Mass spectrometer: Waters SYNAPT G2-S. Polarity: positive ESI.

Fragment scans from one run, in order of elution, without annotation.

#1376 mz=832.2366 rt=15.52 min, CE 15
355.0690 100
281.0499 71
221.0841 49
341.0166 28
266.9990 28
356.0688 28
147.0658 21
207.0327 21
357.0657 19
282.0521 16
415.0338 15
832.2389 12
326.9643 10
342.0170 9
503.1070 9
429.0876 8
283.0482 8
343.0135 7
222.0832 6
430.0894 6
400.9844 5
149.0442 5
223.0810 5
416.0326 4
324.9855 4
431.0863 4
401.9867 4
208.0323 4

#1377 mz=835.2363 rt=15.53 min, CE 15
355.0681 100
357.0645 70
281.0507 69
283.0508 60
221.0838 59
356.0656 50
282.0516 39
357.0710 37
266.9980 31
356.0746 27
223.0805 24
835.2323 24
207.0326 22
358.0674 21
341.0168 21
343.0116 21
222.0828 18
417.0301 14
147.0662 14
342.0194 14
284.0518 14
415.0402 12
208.0318 11
327.9682 11
402.9808 10
416.0339 10
149.0452 9
326.9684 9

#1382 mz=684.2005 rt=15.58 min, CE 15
341.0167 100
429.0865 52
221.0847 43
355.0685 38
342.0152 37
207.0315 36
266.9976 28
281.0522 24
147.0672 21
343.0136 19
430.0894 19
400.9810 17
431.0862 14
324.9832 11
208.0327 10
260.7173 8
356.0690 8
684.2047 8
149.0463 7
324.9900 6
282.0527 6
222.0841 6
416.8567 5
267.9956 5
268.0019 5
463.1005 5
268.9927 4
325.9821 4

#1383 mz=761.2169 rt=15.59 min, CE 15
281.0515 100
283.0474 84
282.0518 70
341.0161 52
343.0155 47
207.0343 28
342.0183 27
417.0336 26
147.0651 26
221.0834 24
431.0851 24
761.2266 22
284.0439 21
328.9623 19
357.0631 19
326.9653 16
223.0808 15
299.3750 14
268.9944 13
672.7018 12
432.0848 12
344.0162 12
355.0697 11
356.0689 11
222.0857 10
505.1046 9
148.0659 9
267.9978 8

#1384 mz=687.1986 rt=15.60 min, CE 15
343.0145 100
357.0646 50
221.0865 44
341.0187 41
431.0821 36
356.0657 35
268.9970 32
207.0321 27
147.0654 27
431.0938 22
342.0163 22
344.0149 22
687.2021 22
324.9853 22
562.5107 19
209.0298 19
355.0708 18
223.0810 18
358.0676 18
432.0900 17
345.0025 17
266.9934 15
222.0854 13
430.0895 13
267.0008 13
281.0512 12
282.0472 12
429.0897 11

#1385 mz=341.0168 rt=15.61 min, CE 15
326.9651 100
327.9671 31
296.9183 26
225.9651 24
240.2332 21
324.9858 18
287.7517 10
281.0528 8
324.9933 8
325.9590 5
302.8461 4
296.2947 4
145.1016 4
315.6869 4
154.0739 4
174.1290 3
327.7116 3
240.2253 3
297.9171 3
289.1580 3
226.2176 3
212.9177 3
294.9383 3
100.0762 3
182.9225 3
241.2355 3
169.0783 3
120.0782 3

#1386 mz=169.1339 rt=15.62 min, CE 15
128.0626 100
154.0665 86
138.0791 41
151.0247 36

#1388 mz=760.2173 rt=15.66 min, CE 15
281.0505 100
282.0507 44
283.0481 33
341.0172 32
342.0176 26
221.0835 25
147.0659 25
207.0308 19
343.0145 19
507.1174 18
760.2266 17
355.0681 14
431.0876 13
326.9657 12
415.0327 12
356.0700 11
266.9978 10
327.9631 10
222.0829 9
148.0685 9
318.3069 9
505.1022 9
429.0869 8
265.0168 8
416.0366 8
284.0499 7
417.0359 7
209.0280 7

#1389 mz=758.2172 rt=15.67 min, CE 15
281.0507 100
341.0173 38
221.0843 32
282.0516 32
147.0657 24
326.9638 18
355.0678 18
429.0872 17
415.0359 16
207.0324 16
503.1055 13
266.9992 12
342.0173 12
343.0149 11
283.0485 10
758.2192 10
356.0693 8
324.9860 8
149.0452 6
430.0914 6
111.9886 6
416.0375 6
504.1096 5
327.9659 5
222.0877 4
505.1071 4
265.0170 3
417.0356 3

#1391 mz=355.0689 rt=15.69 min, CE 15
266.9993 100
324.9868 88
340.9757 68
250.9692 39
326.9662 29
352.3140 20
250.9625 15
268.9935 12
326.9836 12
252.9468 11
308.9472 11
294.9354 10
341.0276 10
340.9875 10
229.1594 10
341.0103 10
339.1815 9
267.9960 9
236.9520 9
297.2083 9
252.9675 8
251.9640 8
199.8718 8
341.0189 8
325.0117 8
325.9830 8
251.9731 8
296.9175 8

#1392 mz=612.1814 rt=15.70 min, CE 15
357.0657 100
266.9986 60
221.0813 57
267.9985 56
316.8930 54
268.9982 49
281.0501 49
355.0674 38
221.0864 34
356.0738 31
282.0462 31
356.0659 29
184.0850 28
207.0304 27
149.0444 25
355.0746 23
403.9848 22
402.9794 19
326.9640 17
281.0553 17
223.0871 16
328.9626 16
400.9848 16
358.0735 15
401.9832 15
283.0464 15
284.0513 14
403.9761 13

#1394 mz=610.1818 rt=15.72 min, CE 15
355.0688 100
266.9990 74
281.0504 74
356.0719 35
516.6981 32
221.0876 28
221.0815 19
400.9844 17
147.0645 16
326.9651 14
357.0634 13
341.1313 13
268.9942 11
222.0827 10
415.0369 10
220.8956 10
401.9884 10
384.9530 9
357.0714 9
519.7476 8
246.1852 8
356.0615 8
149.0455 8
283.0493 8
266.0233 7
265.0200 7
400.9753 7
250.9696 6

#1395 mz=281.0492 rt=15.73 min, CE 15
211.2672 100
250.9657 100
266.9963 88
248.9914 60
248.9826 57
178.9658 51
205.0130 36
222.9396 35
265.0160 33
281.0475 31
192.9794 29
252.9462 28
250.9867 24
220.0909 23
206.9969 23
176.9837 22
191.0013 22
179.0065 21
223.9361 21
250.9718 21
267.0057 20
249.9920 19
199.9216 18
206.0172 18
251.9618 18
109.1031 17
179.2282 13
178.9608 13

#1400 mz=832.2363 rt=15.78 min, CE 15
355.0689 100
281.0500 71
221.0843 45
356.0706 36
266.9983 31
341.0177 27
282.0516 23
147.0655 22
207.0324 19
832.2368 17
357.0663 16
326.9659 13
222.0847 12
415.0359 11
400.9823 10
283.0494 8
429.0888 8
422.2672 7
342.0140 6
503.1074 6
208.0324 5
267.9994 5
417.0347 5
343.0174 5
429.0786 5
327.9657 4
149.0455 4
504.1067 4

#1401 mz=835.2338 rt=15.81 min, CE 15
355.0690 100
281.0515 75
356.0698 71
357.0661 66
283.0479 50
221.0831 48
147.0657 31
563.5048 31
267.0003 30
282.0510 29
222.0847 29
835.2369 26
207.0342 20
223.0809 18
268.9951 14
577.5210 14
564.5034 13
149.0458 13
343.0200 11
284.0537 11
549.4814 11
402.9863 11
357.0788 10
283.0553 10
268.0026 10
551.5012 10
565.5133 9
429.0908 9

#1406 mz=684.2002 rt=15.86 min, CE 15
341.0173 100
429.0869 52
342.0170 41
221.0841 41
207.0319 40
355.0703 40
281.0499 31
266.9979 30
430.0868 22
147.0658 22
343.0157 20
684.2015 18
356.0741 12
431.0829 12
324.9863 12
400.9872 12
325.9850 10
432.0844 9
149.0453 8
401.9828 8
208.0338 7
400.9783 7
222.0839 7
282.0525 7
267.9968 6
283.0519 6
268.9976 5
356.0637 5

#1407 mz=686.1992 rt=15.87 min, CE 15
341.0154 100
342.0190 89
431.0862 63
147.0657 57
221.0826 52
207.0325 47
343.0185 45
281.0503 44
429.0870 41
343.0112 39
282.0498 34
430.0881 29
267.9981 28
356.0731 26
266.9974 24
222.0822 23
686.1931 22
209.0297 22
355.0653 20
357.0661 19
401.9832 19
657.1383 19
400.9846 17
344.0168 17
223.0809 16
432.0809 14
326.9838 14
324.9858 14

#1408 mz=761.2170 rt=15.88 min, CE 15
281.0510 100
283.0499 86
343.0157 77
341.0161 55
342.0186 49
282.0498 41
147.0651 39
761.2198 36
221.0830 32
208.0343 25
282.0566 22
355.0698 22
268.0002 21
432.0867 18
357.0628 18
221.0894 17
506.1034 17
418.0307 16
431.0879 15
284.0504 14
416.0331 14
223.0780 14
207.0298 14
328.9665 14
283.0413 14
326.9685 14
356.0700 13
344.0142 13

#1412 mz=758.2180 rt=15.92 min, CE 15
281.0507 100
341.0168 46
221.0841 29
282.0517 23
147.0654 21
415.0345 20
207.0324 18
326.9659 16
342.0170 16
355.0675 15
503.1082 15
266.9984 15
429.0880 12
283.0482 12
758.2148 11
571.0587 10
327.9661 9
222.0856 9
343.0153 8
149.0454 7
355.0759 7
356.0672 7
430.0876 6
324.9858 6
416.0343 6
417.0328 5
505.1087 5
504.1006 5

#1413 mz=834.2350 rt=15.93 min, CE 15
355.0695 100
281.0509 82
357.0663 59
356.0711 53
221.0836 52
266.9985 43
282.0495 35
341.0177 27
283.0510 25
207.0324 19
834.2363 19
415.0332 18
147.0659 17
267.9990 16
342.0156 15
268.9946 14
343.0163 14
222.0821 13
563.5020 12
326.9627 12
429.0906 10
565.5166 10
417.0341 10
549.4802 9
208.0343 9
358.0656 9
400.9807 8
577.5168 7

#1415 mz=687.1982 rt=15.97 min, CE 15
343.0158 100
341.0164 99
344.0147 60
207.0310 57
221.0829 50
431.0844 49
342.0195 43
268.9943 36
432.0832 33
209.0299 30
431.0958 30
355.0669 29
147.0652 28
429.0877 25
342.0125 25
430.0872 25
356.0704 24
281.0488 22
266.9990 21
208.0309 20
687.1916 20
222.0857 19
223.0817 18
345.0132 16
357.0646 16
401.9842 14
402.9831 14
283.0479 14

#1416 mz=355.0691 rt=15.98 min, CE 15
266.9996 100
326.9647 46
325.9886 42
324.9849 41
267.9994 41
341.0159 39
250.9659 39
252.9636 31
178.9658 24
250.9747 21
188.0135 20
268.9867 17
329.9938 15
296.9148 15
251.9719 14
328.0031 14
268.9981 13
310.3072 13
314.9313 13
181.1425 12
294.2740 12
355.0712 12
206.9947 12
195.0999 11
301.2084 11
312.0954 11
335.7975 11
254.2140 11

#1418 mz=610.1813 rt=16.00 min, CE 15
355.0698 100
266.9988 59
281.0526 36
221.0841 33
400.9841 31
147.0652 27
267.9995 22
356.0668 21
356.0742 18
357.0675 16
281.0463 15
268.9969 13
222.0849 13
415.0356 12
326.9703 11
221.0898 11
149.0451 10
401.9807 9
221.0786 9
326.9573 7
282.0530 7
250.9661 7
207.0316 6
282.0463 6
357.0611 5
610.1825 5
422.5009 5
223.0808 5

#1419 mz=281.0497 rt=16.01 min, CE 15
250.9702 100
266.9977 55
248.9833 45
248.9892 43
190.9999 37
265.0164 34
281.0493 27
249.9887 22
179.0005 19
258.1883 18
250.9623 16
209.0318 16
178.9641 14
222.9319 13
230.0652 13
222.9395 12
223.9358 12
221.1624 11
251.9708 11
222.1897 11
224.9190 10
226.0466 10
267.0203 10
203.0013 9
242.0179 9
264.1829 9
266.0207 9
193.0991 9

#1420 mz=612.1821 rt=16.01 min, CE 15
357.0647 100
268.9986 60
355.0707 57
281.0524 57
266.9993 50
267.9988 49
222.0852 49
221.0829 41
147.0652 41
355.0644 35
612.1846 32
356.0671 30
401.9842 29
283.0483 27
402.9848 21
417.0399 20
208.0327 18
328.9638 16
282.0456 14
269.9969 14
268.0209 13
148.0645 12
400.9834 12
358.0684 12
223.0804 11
595.7926 11
387.9544 10
326.9662 10

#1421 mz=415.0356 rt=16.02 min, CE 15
326.9669 100
327.9652 25
328.9663 18
386.9694 15
400.9870 14
370.9352 13
296.9189 10
312.9524 8
328.9738 6
384.9530 6
346.9860 5
400.0068 5
371.9385 4
147.0661 4
328.2658 3
415.0302 3
352.7203 3
354.2201 3
385.6727 3
284.2636 3
325.9832 3
346.3789 3
330.9632 3
328.9510 3
152.1067 3
274.2605 3
382.2318 3
147.0703 3

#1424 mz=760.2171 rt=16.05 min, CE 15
281.0512 100
282.0518 48
341.0175 45
283.0482 43
221.0849 34
147.0663 33
207.0327 27
342.0190 26
760.2172 25
343.0154 19
356.0675 18
355.0692 16
431.0847 15
504.1046 15
266.9982 11
415.0337 11
223.0807 10
326.9630 10
416.0352 10
430.0858 9
417.0329 9
429.0866 9
505.1056 9
327.9639 9
461.7523 8
148.0659 8
222.0827 8
606.2161 8

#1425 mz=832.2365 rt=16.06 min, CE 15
355.0692 100
281.0519 75
221.0844 45
266.9980 39
356.0717 32
341.0163 28
357.0657 18
207.0311 18
147.0664 17
832.2344 17
326.9639 17
282.0513 16
356.0636 13
429.0878 13
415.0349 11
222.0860 10
400.9842 9
342.0161 8
283.0467 7
503.1040 7
210.1180 7
149.0461 7
267.9954 6
223.0817 4
416.0399 4
285.0084 4
343.0173 4
430.0912 3

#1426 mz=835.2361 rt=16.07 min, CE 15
355.0685 100
357.0676 99
221.0841 81
281.0504 77
356.0682 57
282.0519 46
266.9981 40
835.2353 37
147.0650 33
223.0804 26
268.9969 25
144.8787 25
343.0167 24
149.0632 24
358.0675 22
341.0201 21
283.0547 20
563.5012 20
283.0447 19
577.5162 16
207.0298 16
326.9672 14
148.0704 13
551.5048 13
565.5237 13
505.1034 13
579.5300 12
268.0038 12

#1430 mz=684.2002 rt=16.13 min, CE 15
341.0174 100
429.0872 49
221.0830 40
266.9977 36
207.0322 34
355.0693 33
342.0175 28
281.0517 24
147.0657 21
343.0158 20
356.0703 16
400.9825 16
430.0858 13
684.2013 12
371.4496 12
431.0860 10
222.0830 8
324.9840 8
357.0648 6
208.0323 6
430.0936 5
324.9914 5
149.0454 5
267.9985 4
268.9958 4
283.0468 4
148.0665 3
325.9849 3

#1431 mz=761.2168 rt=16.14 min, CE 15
281.0506 100
283.0481 65
282.0508 61
341.0172 39
342.0157 39
343.0144 33
221.0854 33
223.0805 21
355.0712 20
147.0662 19
284.0498 19
327.9655 16
209.0307 16
417.0375 15
431.0822 14
207.0308 14
505.1049 14
267.9986 13
268.9950 11
357.0644 10
266.9978 10
222.0879 10
149.0435 10
761.2245 9
148.0681 9
356.0678 9
416.0347 8
344.0168 8

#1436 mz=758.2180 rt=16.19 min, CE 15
281.0504 100
341.0177 40
221.0848 28
147.0656 21
282.0510 19
355.0687 18
326.9648 17
207.0324 16
415.0367 15
283.0490 15
429.0874 13
342.0191 12
758.2208 12
503.1039 11
266.9986 11
343.0145 8
222.0862 7
416.0347 7
324.9862 6
356.0698 5
149.0450 5
504.1021 4
417.0369 4
505.1064 4
431.0856 4
265.0210 3
504.1139 3
208.0319 3

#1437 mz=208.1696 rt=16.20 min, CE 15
192.1381 100
208.1697 88
193.1449 46
178.1224 23
176.1074 22
177.1135 12
162.0893 10
194.1490 8
163.1029 6
194.1429 6
108.0812 5
194.1687 5
136.0732 5
179.1181 5
166.1452 4
189.0486 4
193.1719 4
165.1134 3
192.2229 3
106.0634 3
152.1093 3
193.1664 3
137.1067 3
192.8746 3
191.1551 3
179.1247 3
117.0687 3
177.1091 3

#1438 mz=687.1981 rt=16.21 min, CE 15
343.0137 100
431.0876 90
342.0168 80
341.0173 70
221.0841 50
147.0654 45
268.9956 42
207.0320 41
357.0684 41
429.0835 33
209.0308 32
281.0508 31
355.0691 30
283.0499 29
267.0004 28
430.0906 27
208.0331 26
400.9816 25
687.1956 23
432.0854 21
344.0084 19
344.0176 18
148.0675 16
282.0503 15
269.9977 14
356.0675 14
430.0823 13
343.0265 13

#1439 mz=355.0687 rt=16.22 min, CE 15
266.9994 100
324.9854 97
224.9582 72
326.9662 63
250.9689 52
267.9973 52
341.0186 45
325.3798 35
178.9636 23
340.1872 22
266.9806 21
268.9828 18
250.9592 17
251.9686 16
185.1221 15
339.1859 15
153.0692 14
120.9804 13
296.2976 13
269.0025 13
268.9721 12
327.0028 12
232.1644 12
117.0702 12
183.1055 12
314.9286 11
296.9215 11
314.9192 11

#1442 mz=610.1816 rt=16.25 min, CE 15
355.0687 100
266.9991 78
221.0838 50
281.0503 48
356.0684 34
147.0655 24
400.9834 22
267.9991 15
282.0485 13
401.9850 13
415.0352 12
326.9669 12
357.0705 11
610.1807 8
222.0821 7
268.9976 7
283.0488 6
149.0446 6
265.0175 6
255.2549 6
357.0598 6
222.0889 5
384.9497 5
358.0641 5
268.9917 4
149.0618 4
250.9687 4
285.0075 4

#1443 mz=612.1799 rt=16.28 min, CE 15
357.0660 100
266.9994 94
356.0694 89
355.0682 70
281.0504 58
221.0842 57
283.0471 34
147.0661 32
268.9950 30
267.9989 26
282.0465 21
400.9864 21
327.9653 20
222.0862 18
403.9807 14
402.9830 13
358.0750 13
149.0645 12
327.9717 12
148.0638 11
417.0329 11
418.0302 11
415.0326 10
401.9871 10
251.9680 9
358.0588 9
223.0796 8
149.0443 7

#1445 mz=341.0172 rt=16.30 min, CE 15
326.9642 100
327.9627 26
324.9841 17
296.2973 14
296.9167 12
240.2318 10
240.2262 9
281.0513 6
325.9533 5
316.9254 4
325.9954 4
168.0569 4
250.9711 4
300.8425 4
209.0153 3
211.9124 3
234.1097 3
325.9899 3
133.0627 3
325.9637 3
315.9184 3
213.9703 3
297.9098 3
194.0911 3
153.8581 3
209.9106 3
122.9790 2
126.0542 2

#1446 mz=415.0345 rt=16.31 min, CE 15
326.9640 100
327.9623 21
384.9503 20
400.9830 19
328.9650 16
327.9680 11
400.0187 9
370.9418 8
370.9313 6
222.1068 5
314.9248 4
401.0115 4
344.9767 4
241.0483 4
290.2829 4
133.0663 3
399.0054 3
111.0432 3
330.9555 3
402.0057 3
254.8592 3
286.1607 3
374.9326 3
352.9542 3
157.1025 3
212.8017 3
404.6912 3
403.8525 3

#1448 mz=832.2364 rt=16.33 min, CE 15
355.0692 100
281.0504 71
221.0843 49
356.0699 41
341.0173 34
266.9991 32
207.0316 24
282.0497 23
832.2343 19
357.0671 18
147.0663 17
429.0888 12
222.0847 11
342.0191 11
267.9987 9
400.9843 8
415.0399 8
326.9677 8
149.0437 7
283.0477 7
415.0323 6
223.0856 5
343.0150 5
430.0912 4
208.0332 4
402.9845 3
265.0227 3
265.0161 3

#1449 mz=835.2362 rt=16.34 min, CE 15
355.0700 100
357.0656 99
221.0843 91
283.0479 81
639.2712 80
356.0683 69
282.0497 55
281.0483 49
207.0297 39
341.0171 38
266.9986 36
268.9964 33
281.0550 33
222.0849 28
147.0663 26
431.0851 19
223.0822 19
342.0175 19
565.5191 18
358.0609 17
835.2413 17
326.9659 17
415.0324 16
358.0694 15
267.9988 15
402.9849 14
343.0116 14
343.0184 14

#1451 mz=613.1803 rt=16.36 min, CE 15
357.0684 100
266.9972 42
283.0482 36
268.9970 35
221.0849 34
357.0608 31
356.0664 30
147.0650 29
402.9846 28
418.0341 19
268.0000 17
358.0667 17
284.0513 16
268.9911 15
223.0836 15
207.0297 14
355.0597 12
148.0659 12
282.0515 12
355.0708 12
223.0963 10
613.1728 10
114.8964 10
283.0423 9
359.0592 9
442.2147 8
386.9490 8
403.9901 8

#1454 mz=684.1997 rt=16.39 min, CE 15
341.0168 100
429.0880 49
355.0689 37
221.0842 37
342.0177 35
266.9989 30
207.0325 28
281.0511 26
147.0658 20
343.0151 19
684.1980 17
430.0869 17
356.0692 17
400.9832 15
324.9854 14
431.0839 13
357.0698 9
222.0856 8
149.0449 7
268.0000 7
225.0421 6
208.0301 6
325.9874 6
223.0816 5
431.0934 4
282.0499 4
268.9967 4
283.0479 3

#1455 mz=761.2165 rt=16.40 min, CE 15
281.0518 100
283.0476 74
282.0497 48
341.0154 45
343.0157 38
221.0834 31
441.7580 30
342.0146 30
147.0665 30
660.5348 29
207.0307 27
282.0570 26
284.0470 26
145.1196 23
328.9641 22
761.2172 19
505.1071 17
222.0863 17
417.0351 15
223.0821 14
431.0868 13
149.0458 12
356.0700 12
357.0668 11
209.0324 11
430.0888 11
355.0727 10
208.0319 10

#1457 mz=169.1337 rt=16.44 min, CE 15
137.0804 100
139.0748 73
138.8656 55
169.1323 48
127.0548 43
155.1826 32

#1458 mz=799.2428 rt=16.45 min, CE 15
281.0503 100
221.0875 95
524.4970 77
772.6331 73
771.6249 68
703.5281 65
455.0567 64
523.4735 47
369.3480 46
177.0942 45
331.2259 45
266.1687 43
445.8614 41
527.4768 41
774.6475 41
109.1001 36
693.1785 36
451.1913 34
601.5783 32
630.6943 32
523.3877 31
209.0075 30
541.2862 30
741.9769 30
184.0725 28
214.1259 28
545.1941 28
360.8849 27

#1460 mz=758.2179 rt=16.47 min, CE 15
281.0502 100
341.0172 51
221.0845 26
355.0695 23
282.0499 22
207.0318 22
147.0655 18
429.0877 17
283.0473 16
415.0345 15
503.1052 14
326.9652 13
758.2213 12
266.9979 12
343.0136 9
342.0138 9
430.0891 9
222.0841 8
282.0564 8
342.0219 7
356.0692 6
416.0367 6
324.9852 6
149.0445 5
504.1042 5
208.0319 4
417.0300 4
265.0208 4

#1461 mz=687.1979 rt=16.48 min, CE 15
343.0143 100
416.1680 74
341.0185 65
221.0835 53
342.0172 48
207.0325 48
431.0855 39
432.0857 35
266.9973 31
223.0802 27
357.0680 27
147.0656 24
402.9774 22
356.0687 22
430.0858 22
281.0504 21
429.0818 20
355.0690 19
687.1910 18
358.0672 15
222.0826 14
269.0005 14
282.0526 14
268.9940 14
149.0634 14
344.0138 13
209.0282 12
344.0229 11

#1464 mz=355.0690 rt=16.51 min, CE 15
267.0009 100
250.9679 82
310.9707 71
324.9875 59
116.8907 52
112.0782 48
251.9692 40
222.9344 39
269.9800 27
267.9985 23
267.9907 23
133.0904 22
325.9519 20
327.0087 17
182.0923 14
341.0185 14
340.1873 13
171.1018 13
339.7492 12
160.0790 12
270.9992 12
326.9669 12
326.9956 12
326.9803 11
339.1865 11
210.9900 10
163.1268 10
325.3653 10

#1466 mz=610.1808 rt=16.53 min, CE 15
355.0683 100
266.9988 69
281.0502 50
221.0838 48
400.9814 28
357.0680 20
356.0662 19
267.9993 19
147.0668 18
356.0729 12
222.0858 12
282.0490 11
401.9866 8
223.0836 7
149.0432 7
415.0343 6
265.0203 6
207.0310 6
326.9678 6
402.9764 5
268.9930 5
268.9789 5
250.9648 5
327.9613 4
283.0552 4
283.0465 4
285.0116 4
328.9649 4

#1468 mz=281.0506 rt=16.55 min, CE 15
250.9694 100
248.9882 83
178.9640 53
222.9372 48
205.0144 46
266.9954 44
281.0468 44
179.0017 37
267.0017 32
235.1858 30
191.0017 25
249.9835 23
265.0155 23
268.9777 19
250.9883 18
252.9429 17
246.9730 16
103.0291 16
235.2813 15
120.9738 14
198.9533 14
109.0770 14
196.9968 14
269.3354 14
189.9970 13
220.9576 13
251.9698 13
196.0605 12
